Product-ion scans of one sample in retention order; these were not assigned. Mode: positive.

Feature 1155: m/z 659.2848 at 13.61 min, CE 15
659.2855(100.0),
184.0730(0.9)

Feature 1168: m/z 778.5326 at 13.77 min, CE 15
184.0735(100.0),
778.5326(50.4),
595.4662(32.0),
719.4589(20.3),
596.4700(13.7),
720.4617(8.9),
573.4856(7.9),
146.9819(6.1),
125.0004(6.1),
597.4788(5.1)

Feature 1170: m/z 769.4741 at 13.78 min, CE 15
645.4824(100.0),
769.4730(68.8),
646.4854(45.3),
184.0732(29.9),
623.4991(9.1),
146.9816(6.7),
647.4908(5.9)

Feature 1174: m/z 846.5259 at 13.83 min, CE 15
846.5267(100.0),
786.4517(75.7),
787.4533(66.1),
788.4529(18.8),
184.0735(15.3),
785.4495(14.0),
844.5234(10.8),
662.4627(9.5),
663.4953(5.4),
662.4818(4.8),
788.4742(4.8),
663.4539(4.1),
667.4649(3.7),
162.9565(3.2)

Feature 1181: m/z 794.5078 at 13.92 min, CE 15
184.0733(100.0),
655.4510(94.5),
794.5076(50.8),
735.4335(34.9),
671.4996(29.2),
656.4559(29.1),
624.5016(18.7),
736.4420(12.8),
125.0001(10.8),
735.4503(10.5),
637.4352(10.1),
612.4636(9.7),
611.4633(9.1),
672.5031(8.9),
673.4625(8.4),
753.4359(8.4),
185.0773(7.4),
373.1945(7.0),
613.4711(6.8),
753.4138(6.6),
317.1754(6.3),
623.4984(6.3)

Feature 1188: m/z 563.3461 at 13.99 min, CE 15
341.3027(100.0),
563.3472(82.9),
184.0718(33.9),
155.0113(32.9),
504.2533(32.2),
104.1068(15.6),
490.2294(14.2),
503.3030(12.5),
342.3030(11.8),
445.2281(10.5),
503.2472(9.6),
225.0170(8.8),
489.2310(8.1),
432.2246(7.9),
207.1030(7.5),
489.2177(6.6),
175.0792(6.4),
282.2756(6.4),
431.2256(6.2),
164.9958(6.1),
538.2589(6.0),
507.2532(5.8)

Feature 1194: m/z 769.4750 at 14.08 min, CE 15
645.4813(100.0),
184.0734(92.0),
769.4718(50.7),
646.4859(46.9),
647.4890(12.5),
146.9830(9.8),
623.4976(9.5),
624.5015(6.1),
627.5374(4.9),
628.5317(4.8),
124.9989(4.7)

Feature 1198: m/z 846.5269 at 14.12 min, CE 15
846.5273(100.0),
786.4520(75.7),
787.4510(62.2),
184.0735(29.2),
785.4537(14.8),
789.4792(13.9),
788.4488(13.0),
788.4664(8.9),
663.4594(8.8),
385.2722(7.2),
844.5159(7.0),
662.4540(6.6),
790.4854(6.5),
663.4899(5.6),
662.4714(5.3),
624.5084(4.5),
665.4947(4.2),
789.4531(3.9),
844.5350(3.7),
664.4960(3.5),
789.4990(3.1)

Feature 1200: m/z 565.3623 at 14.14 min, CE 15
565.3624(100.0),
435.3003(4.0),
547.3494(2.4),
436.3016(1.2),
301.1185(1.0),
341.3002(1.0),
491.2898(0.8),
548.3556(0.8),
155.0118(0.5),
341.3090(0.5)

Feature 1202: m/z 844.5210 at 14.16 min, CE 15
844.5209(100.0),
785.4476(75.5),
786.4513(37.8),
787.4512(16.1),
661.4592(9.5),
184.0733(4.5),
662.4598(4.3)

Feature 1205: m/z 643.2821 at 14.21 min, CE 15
643.2815(100.0),
463.2189(45.3),
283.0174(42.8),
465.2320(19.8),
464.2219(12.7),
265.0079(12.3),
481.2319(10.8),
286.9907(8.9),
401.2650(7.0),
361.2726(6.4),
176.9921(5.8),
466.2372(4.7),
625.2711(4.2),
284.0219(4.1),
203.0542(3.7),
482.2338(3.7),
402.2706(2.7),
184.0719(2.1),
269.2233(2.0)

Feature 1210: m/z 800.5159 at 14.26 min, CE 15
184.0733(100.0),
617.4514(91.0),
800.5163(86.5),
619.4662(84.2),
741.4423(48.7),
743.4568(47.1),
618.4539(39.5),
620.4702(27.6),
742.4455(24.0),
146.9822(19.4),
744.4605(14.1),
597.4845(12.6),
595.4683(9.9),
125.0004(7.5),
621.4795(5.8),
598.4850(4.1)

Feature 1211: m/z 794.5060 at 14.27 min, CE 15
184.0736(100.0),
794.5088(93.2),
735.4338(66.4),
671.4978(54.6),
613.4759(34.2),
736.4379(31.3),
737.4725(16.5),
672.5030(16.1),
611.4657(12.5),
737.4494(11.3),
735.4594(10.8),
612.4657(10.3),
614.4804(10.0),
737.4328(8.9),
611.4486(8.7),
146.9821(7.9),
125.0007(7.0),
738.4629(6.1),
185.0780(5.9),
649.5177(5.7),
673.5038(5.1),
735.4886(4.3)

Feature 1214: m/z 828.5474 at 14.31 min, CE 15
645.4825(100.0),
828.5468(99.2),
769.4736(53.6),
646.4860(45.9),
770.4774(26.4),
623.5005(9.7),
644.4700(9.4),
647.4902(9.3),
184.0732(8.7),
146.9821(7.0),
771.4808(5.9),
768.4625(4.8),
624.5043(4.5)

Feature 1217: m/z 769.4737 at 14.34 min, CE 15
184.0733(100.0),
645.4810(92.5),
769.4751(77.8),
646.4855(46.0),
647.4904(12.0),
623.4992(11.4),
644.4685(9.7),
146.9825(7.8),
125.0001(6.4)

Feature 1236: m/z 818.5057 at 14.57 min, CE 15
818.5056(100.0),
184.0733(71.9),
759.4320(66.6),
760.4355(30.3),
761.4527(13.3),
761.4314(10.7),
124.9996(5.6),
760.4175(5.1),
635.4538(4.9),
635.4325(4.8),
637.4709(4.8),
762.4629(3.8),
762.4391(3.4),
162.9563(3.2),
597.4841(3.1),
637.4502(3.0)

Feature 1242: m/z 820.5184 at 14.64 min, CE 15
184.0733(100.0),
820.5202(79.5),
761.4503(46.6),
762.4550(20.8),
761.4315(16.1),
760.4385(11.0),
637.4667(8.7),
762.4370(8.4),
125.0008(8.0),
763.4515(7.2),
760.4278(6.1),
637.4464(5.4),
185.0773(5.2),
637.4819(4.9),
638.4692(4.3),
639.4836(4.3),
763.4734(4.0)

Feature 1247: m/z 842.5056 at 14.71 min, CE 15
842.5046(100.0),
783.4320(64.8),
785.4489(64.5),
184.0735(51.3),
784.4352(31.0),
786.4461(26.9),
219.1744(23.4),
785.4323(16.6),
659.5010(13.2),
784.4516(11.3),
659.4532(9.5),
661.4449(6.3),
659.4348(6.0),
661.4719(5.7),
660.4569(4.6),
162.9572(4.3),
783.4921(4.2),
660.4410(4.0),
124.9998(4.0),
220.1764(3.7),
505.2307(3.6),
824.5703(3.4)

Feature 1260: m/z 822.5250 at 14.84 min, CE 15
822.5255(100.0),
184.0728(82.8),
762.4504(81.5),
763.4506(54.9),
761.4456(19.8),
638.4599(14.3),
820.5253(12.8),
125.0009(9.4),
764.4581(8.5),
764.4404(7.0),
643.4692(6.3),
185.0763(5.3),
639.4626(5.3),
820.5082(4.7),
162.9556(3.8)

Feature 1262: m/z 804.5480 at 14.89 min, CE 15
184.0735(100.0),
804.5472(74.8),
621.4827(55.8),
745.4738(28.1),
622.4866(24.5),
746.4777(13.3),
125.0002(6.9),
146.9821(4.9),
599.5008(4.6),
623.4887(4.6)

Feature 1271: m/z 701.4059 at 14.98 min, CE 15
701.4070(100.0),
184.0726(8.2),
495.2632(2.4),
607.3864(1.9),
551.3293(1.6),
663.4445(1.4),
383.1367(1.4),
663.4600(1.1),
439.2090(0.5),
439.4114(0.5)

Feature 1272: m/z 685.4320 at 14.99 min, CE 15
685.4322(100.0)

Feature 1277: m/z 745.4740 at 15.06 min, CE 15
184.0733(100.0),
621.4777(84.1),
745.4742(62.9),
621.4897(61.2),
622.4860(60.0),
146.9821(19.0),
623.4877(11.9),
599.5018(10.2),
125.0003(7.6),
603.5338(6.5),
313.2759(6.1),
604.5364(5.0),
313.2680(4.5)

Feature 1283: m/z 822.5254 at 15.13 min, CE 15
822.5244(100.0),
184.0733(96.8),
762.4531(93.2),
763.4564(45.2),
763.4398(24.0),
761.4472(23.0),
764.4535(16.1),
820.5186(14.8),
638.4520(7.1),
125.0003(6.6),
765.4706(6.2),
643.4608(6.2),
185.0780(5.5),
638.4677(5.3)

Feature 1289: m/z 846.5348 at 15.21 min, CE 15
846.5358(100.0),
787.4594(55.0),
184.0735(38.7),
788.4637(31.7),
786.4521(19.8),
787.4767(14.7),
789.4657(12.0),
663.4712(8.6),
385.2699(8.1),
664.4716(5.0),
785.4510(3.5),
125.0000(3.2),
662.4626(3.1),
293.2266(2.9),
162.9575(2.8),
185.0764(2.6),
844.5195(2.5),
665.4865(2.4),
790.4690(2.3),
663.4518(2.3)

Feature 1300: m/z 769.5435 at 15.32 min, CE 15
184.0735(100.0),
645.4821(25.1),
647.4963(10.9),
711.4293(10.2),
646.4887(8.4),
125.0004(7.1),
711.4468(5.2),
185.0783(4.4)

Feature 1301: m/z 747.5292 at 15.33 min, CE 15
184.0730(100.0),
622.4845(50.4),
747.5341(48.7),
387.2840(13.8),
361.2762(10.2),
125.0013(10.0),
703.4675(9.7),
485.2068(8.9),
185.0815(8.4),
158.1121(7.4),
146.9817(6.9),
682.2448(6.7),
705.4711(6.4),
681.2413(6.2),
177.1136(5.9),
501.1708(5.8),
390.2808(5.7),
364.2637(5.6),
133.0828(5.5),
739.0186(5.1),
623.4736(5.0),
624.4894(4.8)

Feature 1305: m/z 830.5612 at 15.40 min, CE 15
184.0734(100.0),
830.5611(57.5),
647.4954(34.9),
646.4863(28.7),
648.5014(16.0),
771.4821(14.8),
645.4835(10.4),
772.4921(8.7),
125.0003(7.4),
771.4980(7.0),
770.4818(6.4),
185.0769(5.8),
770.4658(4.8)

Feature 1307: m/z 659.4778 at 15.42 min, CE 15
495.2639(100.0),
439.2008(60.6),
551.3243(42.7),
327.0780(41.9),
383.1383(35.8),
302.9633(22.6),
481.2080(20.8),
607.3948(16.7),
607.3809(12.2),
482.2095(5.4),
659.4836(4.3)

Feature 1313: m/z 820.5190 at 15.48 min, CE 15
820.5182(100.0),
184.0737(77.5),
761.4464(68.1),
762.4479(26.8),
760.4384(19.6),
763.4586(17.7),
754.5307(9.6),
125.0001(6.0),
637.4640(5.0),
759.4284(4.4),
185.0758(4.2),
764.4589(4.0),
637.4477(3.7),
818.5004(3.5),
695.4586(3.3),
162.9558(3.3)

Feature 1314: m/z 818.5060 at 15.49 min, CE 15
818.5055(100.0),
759.4337(71.8),
184.0737(60.9),
761.4469(40.4),
760.4359(33.1),
762.4496(15.9),
635.4442(10.0),
761.4267(7.2),
637.4529(5.0),
124.9999(4.7),
162.9553(3.8),
637.4757(3.0),
185.0770(2.9)

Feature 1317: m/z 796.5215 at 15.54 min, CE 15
796.5209(100.0),
737.4487(70.2),
738.4515(29.5),
739.4521(13.1),
184.0730(8.8),
613.4591(5.2),
575.4992(5.2),
739.4694(3.6),
736.4385(3.2)

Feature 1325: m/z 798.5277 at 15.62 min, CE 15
798.5269(100.0),
738.4526(53.0),
739.4538(47.7),
184.0730(29.8),
619.4664(20.7),
743.4601(11.6),
796.5181(11.2),
740.4473(8.6),
740.4723(7.3),
737.4445(5.5),
739.4775(5.3),
614.4578(3.0),
597.4908(2.7),
614.4784(2.6),
576.4995(2.6),
575.4999(2.5),
124.9991(2.2),
185.0770(2.2),
741.4647(2.2)

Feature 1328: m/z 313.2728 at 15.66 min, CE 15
158.8909(100.0),
114.9019(44.7),
313.2722(42.5),
154.9040(29.4),
188.9019(23.8),
185.9476(18.0),
167.1438(16.8),
156.9214(14.1),
110.0585(12.3),
212.9259(11.1),
129.0670(10.5),
178.7918(10.5),
215.1230(9.3),
160.8849(9.3),
260.9072(9.1),
280.8329(8.7),
121.0908(8.6),
194.9391(8.6),
241.9751(8.4),
102.9435(8.0),
214.0984(8.0),
160.8898(7.9)

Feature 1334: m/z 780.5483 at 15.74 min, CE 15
780.5474(100.0),
184.0733(96.9),
597.4820(53.3),
721.4747(37.3),
598.4857(20.6),
722.4775(16.9),
575.5005(15.4),
146.9820(14.2),
576.5036(7.6),
125.0001(6.6),
599.4891(6.5),
185.0756(5.4),
596.4693(4.3),
723.4838(4.1)

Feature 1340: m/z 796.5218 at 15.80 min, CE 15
796.5204(100.0),
737.4495(63.8),
738.4507(22.2),
739.4502(8.9),
184.0741(7.5),
538.3369(7.0),
575.4965(6.2),
729.1646(4.8),
739.4376(4.5),
144.8341(4.4),
233.8793(4.3),
369.2157(3.9),
614.4636(3.9),
181.1202(3.7),
747.2268(3.7),
771.5835(3.5),
613.4810(3.1),
613.4676(3.1),
612.4249(3.0),
739.4705(2.9),
773.9590(2.8),
162.9547(2.8)

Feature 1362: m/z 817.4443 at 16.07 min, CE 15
803.8901(100.0),
110.0721(71.6),
776.1882(50.7),
120.0806(45.8),
768.0006(44.3),
792.3686(41.4),
788.8123(40.5),
806.2814(39.1),
129.1008(38.8),
764.0918(37.3),
779.7399(36.5),
785.8885(34.7),
800.4914(34.4),
792.1791(32.9),
722.5170(32.1),
662.3228(31.8),
789.6637(31.5),
732.8463(30.3),
801.8593(29.2),
676.2217(28.9),
801.6520(28.3),
777.4406(27.1)

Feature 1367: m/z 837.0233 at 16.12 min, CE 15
772.8192(100.0),
833.7952(100.0),
110.0718(99.3),
833.9799(98.6),
832.4006(86.0),
801.5082(81.4),
129.1018(78.3),
827.1555(69.8),
129.0652(67.0),
781.2297(66.5),
793.5795(63.2),
832.4735(63.2),
768.6245(57.2),
702.5365(56.7),
699.9893(54.0),
793.3822(53.2),
828.1095(51.6),
751.8524(49.8),
694.8558(49.3),
792.9775(46.5),
803.5736(46.5),
805.2411(46.5)

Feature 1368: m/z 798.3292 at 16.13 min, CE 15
110.0718(100.0),
766.8713(81.1),
771.2142(79.0),
237.1344(78.1),
129.1040(76.0),
544.5054(76.0),
741.3048(73.8),
776.6069(56.3),
762.0040(54.2),
752.8322(46.1),
751.3892(41.4),
167.0920(41.0),
745.6516(40.6),
672.3209(39.9),
129.1004(37.7),
760.0222(37.5),
796.7979(37.5),
593.3010(36.7),
774.3904(36.7),
136.0623(35.4),
666.0753(35.4),
595.2763(33.7)

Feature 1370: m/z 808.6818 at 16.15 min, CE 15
787.1014(100.0),
780.3923(64.8),
806.8843(52.3),
698.2402(48.3),
110.0716(47.9),
777.5533(40.1),
723.9768(39.9),
129.1028(39.6),
801.4103(35.8),
770.5880(35.4),
700.7868(35.1),
508.8491(30.7),
710.6347(30.4),
702.5538(30.0),
584.0306(28.5),
235.1199(28.1),
773.0470(28.1),
794.0069(28.1),
796.0535(26.7),
796.5522(26.4),
773.3826(26.0),
781.3744(24.5)

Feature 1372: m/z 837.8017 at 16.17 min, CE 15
766.5405(100.0),
736.9261(88.7),
808.2019(83.8),
110.0714(81.6),
129.1028(77.7),
762.4025(76.8),
735.2455(74.6),
754.1296(73.5),
830.5282(68.1),
735.1275(66.5),
814.3837(64.3),
801.8894(63.8),
709.0971(56.7),
823.8084(53.0),
829.8948(52.4),
780.9851(50.8),
827.1128(49.2),
768.3690(45.4),
698.8311(42.7),
822.7562(41.1),
739.6081(40.6),
714.4688(40.0)

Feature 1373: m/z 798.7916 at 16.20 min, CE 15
129.1023(100.0),
656.7076(73.9),
771.0749(72.3),
656.0579(63.9),
750.5834(60.5),
691.3815(57.1),
752.8185(57.1),
760.5755(56.3),
601.2445(54.6),
613.2537(54.6),
775.9788(52.9),
267.1297(52.1),
762.3616(52.1),
628.9990(51.3),
637.3216(50.4),
781.3672(50.4),
540.9312(48.7),
692.3217(47.1),
155.0825(46.2),
564.2903(45.4),
643.9259(45.4),
664.5552(45.4)

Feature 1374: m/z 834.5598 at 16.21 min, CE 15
746.7026(100.0),
129.1048(83.9),
776.9532(70.4),
130.0512(64.3),
706.7428(60.2),
726.3942(60.2),
831.1216(55.1),
746.4818(52.1),
783.6443(52.1),
521.1445(51.0),
582.8148(47.9),
652.0675(46.9),
786.3937(45.9),
409.7692(44.9),
241.1276(43.9),
129.1001(43.6),
777.4120(42.8),
778.6782(42.8),
748.8124(41.8),
749.0358(41.8),
184.0742(40.8),
382.2870(40.8)

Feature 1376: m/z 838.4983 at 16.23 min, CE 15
803.6589(100.0),
777.3191(89.4),
804.3428(51.8),
690.4360(44.7),
835.6657(43.0),
754.1923(42.8),
794.8004(40.6),
823.4655(37.1),
775.8782(34.9),
798.3506(31.1),
828.8964(30.5),
563.5895(28.3),
828.3616(28.3),
779.5205(26.7),
817.5471(26.4),
711.5850(25.3),
767.1273(24.8),
803.2516(24.5),
828.8803(22.9),
819.8192(22.6),
585.8000(21.8),
809.6388(21.8)

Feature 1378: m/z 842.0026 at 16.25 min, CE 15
738.5671(100.0),
751.6400(82.6),
778.6370(78.3),
540.9083(76.1),
839.7680(71.7),
110.0725(68.5),
774.3421(66.3),
432.0972(62.0),
380.1871(60.9),
409.6995(60.9),
724.2042(60.9),
792.3379(60.9),
759.3779(59.8),
786.3815(59.8),
429.7495(56.5),
568.9921(56.5),
773.4047(56.5),
829.7651(56.5),
553.2817(55.4),
826.1918(55.4),
830.6846(54.3),
226.1564(53.3)

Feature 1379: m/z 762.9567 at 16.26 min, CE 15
403.2486(100.0),
697.8177(96.4),
600.7613(86.9),
129.1020(75.0),
747.7630(72.6),
703.9049(71.4),
715.3303(69.0),
603.6211(66.7),
672.3286(65.5),
727.3670(64.3),
127.0884(63.1),
520.2418(59.5),
586.7446(59.5),
597.2748(53.6),
761.3318(53.6),
322.1417(52.4),
337.2664(47.6),
183.1528(46.4),
429.1888(46.4),
569.2546(46.4),
393.3694(45.2),
746.8655(45.2)

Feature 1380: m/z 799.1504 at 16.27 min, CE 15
627.1112(100.0),
550.2614(56.4),
795.3766(54.6),
157.0541(46.5),
769.3458(41.9),
783.3628(41.9),
696.6458(39.5),
680.3199(39.0),
199.0682(38.4),
249.0938(36.0),
771.6058(34.3),
765.6318(30.2),
622.5999(29.7),
127.0862(28.5),
442.2547(27.9),
285.1618(26.7),
583.2570(26.2),
624.3737(26.2),
688.6306(26.2),
404.6962(25.6),
415.7398(25.0),
729.5710(25.0)

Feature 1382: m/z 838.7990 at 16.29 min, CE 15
816.9865(100.0),
724.7791(49.5),
129.1049(46.5),
818.7252(43.5),
814.4086(38.5),
573.2904(37.3),
629.8011(35.3),
800.1337(35.0),
833.9611(33.0),
833.1494(30.0),
110.0716(29.5),
623.9491(28.5),
693.3655(28.0),
681.2343(27.5),
767.8159(27.5),
717.2424(25.5),
493.0078(24.5),
795.2080(24.0),
480.4266(23.0),
660.5573(23.0),
391.9531(22.5),
442.2466(22.5)

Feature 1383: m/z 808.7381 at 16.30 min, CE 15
100.0444(100.0),
226.1065(71.0),
129.1023(67.0),
788.3684(62.0),
544.6888(59.0),
221.1035(54.0),
682.7128(51.0),
114.0880(50.0),
113.0718(48.0),
687.5386(46.0),
789.3137(43.0),
187.0699(42.0),
248.0738(42.0),
231.0436(41.0),
731.6360(41.0),
124.0767(40.0),
172.0466(40.0),
577.1839(39.0),
578.6559(39.0),
744.6318(39.0),
184.0756(38.0),
354.1711(38.0)

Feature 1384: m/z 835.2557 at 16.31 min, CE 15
236.8405(100.0),
110.0717(64.3),
826.0834(63.4),
548.5776(58.1),
832.1827(53.6),
651.3010(42.0),
824.3796(37.5),
471.2830(36.6),
804.4084(36.6),
820.0005(36.6),
633.2177(34.8),
235.1189(33.9),
142.0857(32.2),
799.8932(32.2),
124.0724(31.2),
269.1060(31.2),
489.8715(30.3),
713.5397(30.3),
831.9255(30.3),
330.0526(29.5),
745.5291(29.5),
218.1132(28.6)

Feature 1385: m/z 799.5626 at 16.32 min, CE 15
707.7482(100.0),
525.7241(74.7),
794.1990(68.7),
746.3083(67.5),
110.0681(63.9),
606.4885(62.6),
714.9096(60.3),
153.1025(54.2),
138.0490(50.6),
219.0903(50.6),
699.8832(50.6),
208.2296(49.4),
518.2295(49.4),
673.8890(48.2),
701.3296(48.2),
342.2198(47.0),
643.8305(47.0),
368.1912(45.8),
559.1967(45.8),
579.3077(44.6),
754.3348(44.6),
426.2878(43.4)

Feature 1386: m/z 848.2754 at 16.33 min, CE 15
791.1750(100.0),
647.8760(96.2),
746.8528(85.0),
805.9555(81.2),
425.7431(78.8),
799.4177(68.8),
668.1945(67.5),
540.3669(65.0),
626.6920(65.0),
833.8546(62.5),
284.1621(58.7),
802.6816(58.7),
153.0326(55.0),
219.1091(53.8),
802.3351(53.8),
773.0997(52.5),
670.6524(51.3),
187.8183(50.0),
779.3748(49.9),
571.6394(48.8),
832.8884(48.8),
793.3282(47.5)

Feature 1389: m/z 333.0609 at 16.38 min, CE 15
205.8420(100.0),
187.8332(93.5),
232.8311(56.9),
187.8259(55.6),
189.8461(48.7),
249.8310(46.5),
204.8357(41.3),
179.0538(39.4),
142.0360(36.1),
283.1093(29.0),
282.0988(27.7),
266.7851(26.5),
298.6944(26.4),
163.8943(25.8),
307.1399(25.8),
233.8348(25.1),
273.3395(24.5),
196.8556(23.2),
268.0530(23.2),
190.8433(22.6),
134.9862(21.3),
170.9054(21.3)

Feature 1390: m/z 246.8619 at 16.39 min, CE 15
149.9040(100.0),
219.0384(88.0),
132.9154(79.1),
132.9027(68.7),
171.8579(37.3),
172.8569(37.3),
211.8676(37.3),
144.9156(34.1),
164.9843(29.9),
128.8711(28.4),
136.0629(28.4),
167.8644(28.4),
133.8953(23.9),
150.9091(23.9),
221.9656(23.9),
134.8943(22.4),
169.2169(22.4),
205.8343(22.4),
137.9710(20.9),
188.9083(20.9),
132.9091(13.8)

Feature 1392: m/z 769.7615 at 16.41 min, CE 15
143.1292(100.0),
724.0486(54.0),
765.9591(52.6),
517.1255(47.4),
677.6140(44.7),
308.9991(42.1),
473.6744(38.2),
209.1417(36.8),
527.6654(36.8),
687.6749(35.5),
660.5366(34.2),
720.5411(34.2),
181.0656(31.6),
213.0857(31.6),
317.1901(31.6),
609.6550(31.6),
690.0620(31.6),
726.0991(31.6),
524.2143(30.3),
658.0671(30.3),
658.5336(30.3),
691.6017(30.3)

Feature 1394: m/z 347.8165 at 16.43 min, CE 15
204.8333(100.0),
136.0626(39.5),
222.8425(29.6),
266.8340(29.4),
213.8312(22.0),
156.8886(14.1),
249.8319(12.9),
108.9071(9.0),
222.8367(8.0),
326.8928(7.7),
149.0650(7.4),
221.1885(7.4),
206.8386(6.6),
248.8270(6.5),
205.1978(6.2),
267.8384(6.0),
169.8412(5.8),
275.8195(5.7),
111.8906(5.5),
220.8484(5.5),
201.8764(5.3),
253.8803(5.2)

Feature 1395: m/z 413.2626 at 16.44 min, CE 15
204.8337(100.0),
355.8052(99.3),
327.8085(47.7),
267.8044(46.2),
322.0751(45.1),
260.7652(43.0),
180.1539(42.5),
140.0194(40.8),
266.8130(39.2),
413.2672(36.1),
265.8005(35.0),
265.8069(34.4),
283.8179(32.2),
249.8354(31.2),
298.2805(30.1),
304.7610(30.1),
222.8312(29.0),
188.8400(28.5),
276.7641(25.3),
304.8461(25.3),
335.8370(24.7),
265.8143(24.1)

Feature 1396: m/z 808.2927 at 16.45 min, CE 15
796.3885(100.0),
626.7941(98.4),
624.6125(87.5),
586.7961(75.0),
562.9756(73.4),
570.5452(70.3),
648.5630(64.1),
728.3152(57.8),
292.8867(54.7),
617.3123(53.1),
789.9466(53.1),
461.0886(51.6),
719.6287(51.6),
641.7375(48.4),
740.3853(48.4),
183.0739(46.9),
575.1097(45.3),
612.6191(42.2),
701.1743(42.2),
164.0232(40.6),
479.0862(40.6),
659.7919(40.6)

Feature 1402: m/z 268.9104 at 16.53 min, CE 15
192.8716(100.0),
112.9013(77.8),
136.8946(75.5),
132.9069(68.9),
251.8667(62.2),
211.8813(57.8),
228.8885(55.6),
138.8806(53.3),
171.8540(51.1),
209.8783(51.1),
129.9135(42.2),
156.8920(42.2),
181.9197(42.2),
215.0202(42.2),
146.9710(40.0),
224.9157(37.8),
250.9130(37.8),
168.0797(33.3)

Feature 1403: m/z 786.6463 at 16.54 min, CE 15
136.0603(100.0),
637.9172(63.1),
719.6094(63.1),
622.6967(60.0),
721.3660(56.9),
726.8436(55.4),
277.1277(53.9),
341.0403(50.8),
662.7535(49.2),
738.4633(47.7),
294.9554(46.1),
391.2091(46.1),
436.9385(46.1),
439.0991(45.6),
549.0126(40.0),
552.7971(40.0),
631.7031(40.0),
723.7396(40.0),
725.0616(40.0),
516.6882(38.5),
582.5707(38.5),
493.0931(36.9)

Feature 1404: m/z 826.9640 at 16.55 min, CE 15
735.7362(100.0),
785.6327(87.1),
681.6600(70.4),
483.0600(61.1),
605.8283(61.1),
747.5901(61.1),
693.5975(59.3),
795.5325(59.3),
703.7020(57.4),
756.7992(55.6),
245.1519(51.9),
436.8147(48.1),
685.1739(48.1),
690.3781(48.1),
277.8514(46.3),
287.9898(46.3),
525.6138(46.3),
533.4797(46.3),
576.7145(46.3),
684.6132(46.3),
770.5271(46.3),
525.6539(44.4)

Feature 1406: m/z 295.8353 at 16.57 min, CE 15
171.8582(100.0),
160.0023(56.5),
125.8680(55.3),
217.8678(53.9),
106.9165(52.8),
144.9328(50.3),
186.9202(47.9),
217.8633(44.5),
108.9950(44.2),
236.8432(44.2),
171.8739(43.0),
109.8720(41.4),
171.8627(33.4),
209.1310(33.2),
176.8848(33.1),
252.9395(31.9),
116.9348(30.7),
127.8866(29.5),
158.9939(29.5),
207.8791(29.5),
172.8729(28.2),
208.8809(28.2)

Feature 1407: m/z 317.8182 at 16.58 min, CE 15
207.0609(100.0),
250.8425(83.1),
152.8629(61.0),
237.8136(57.1),
173.8716(52.4),
173.8659(44.4),
286.7870(44.2),
206.8251(42.8),
231.8415(41.6),
250.8346(39.0),
255.8400(39.0),
177.0939(36.4),
191.0303(36.4),
207.7754(36.4),
227.8620(33.8),
201.8270(31.2),
116.9301(29.4),
219.8931(28.6),
223.1490(28.6),
232.0912(28.6),
238.8418(28.6),
162.8800(27.3)

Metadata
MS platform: Waters SYNAPT G2-S
